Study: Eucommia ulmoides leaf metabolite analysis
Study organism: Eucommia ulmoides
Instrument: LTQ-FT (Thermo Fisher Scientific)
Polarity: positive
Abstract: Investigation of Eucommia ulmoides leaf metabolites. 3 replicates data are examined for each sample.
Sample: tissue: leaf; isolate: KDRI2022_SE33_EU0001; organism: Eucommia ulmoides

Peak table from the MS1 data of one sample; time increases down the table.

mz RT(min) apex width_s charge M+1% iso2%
339.108 27.89 5.7e4 14 1 26 -
503.191 27.89 4.6e4 13 1 24 -
380.032 27.89 4.3e4 14 - - -
356.134 27.89 1.5e4 13 - - -
289.569 27.89 1.4e4 9 - - -
561.173 27.89 1.3e4 13 - - -
235.181 27.92 7.1e4 7 - - -
867.215 27.92 4.8e4 20 1 49 20
867.197 27.98 1.7e4 22 1 81 -
434.202 27.98 1.4e4 13 - - -
235.181 28.06 6.9e4 8 - - -
469.168 28.06 3.1e4 11 1 22 -
289.575 28.06 2.2e4 18 - - -
289.569 28.06 2.1e4 11 2 22 -
627.156 28.06 2.0e4 13 1 25 -
598.124 28.06 1.7e4 18 - - -
1174.320 28.06 1.7e4 17 1 94 42
1158.297 28.06 1.6e4 15 - - -
464.213 28.09 5.4e4 10 - - -
786.247 28.09 2.8e4 16 - - -
607.167 28.09 2.8e4 16 1 22 -
370.592 28.09 2.6e4 15 2 40 -
791.202 28.09 2.3e4 13 1 38 -
271.189 28.16 1.9e4 19 1 25 -
236.184 28.16 1.5e4 49 - - -
311.995 28.16 1.3e4 42 - - -
693.254 28.23 2.9e4 10 1 33 -
621.182 28.26 4.7e4 11 1 29 -
377.042 28.26 3.1e4 42 - - -
379.039 28.26 1.7e4 15 - - -
491.166 28.26 1.7e4 10 - - -
308.001 28.38 3.7e4 18 1 14 -
782.324 28.38 2.6e4 16 1 45 -
787.279 28.38 2.3e4 18 1 41 -
743.204 28.38 1.8e4 12 - - -
586.241 28.49 2.0e4 15 1 34 -
379.038 28.49 1.6e4 9 - - -
627.156 28.49 1.4e4 9 - - -
591.182 28.53 2.3e4 11 1 32 -
586.226 28.53 2.1e4 11 1 45 -
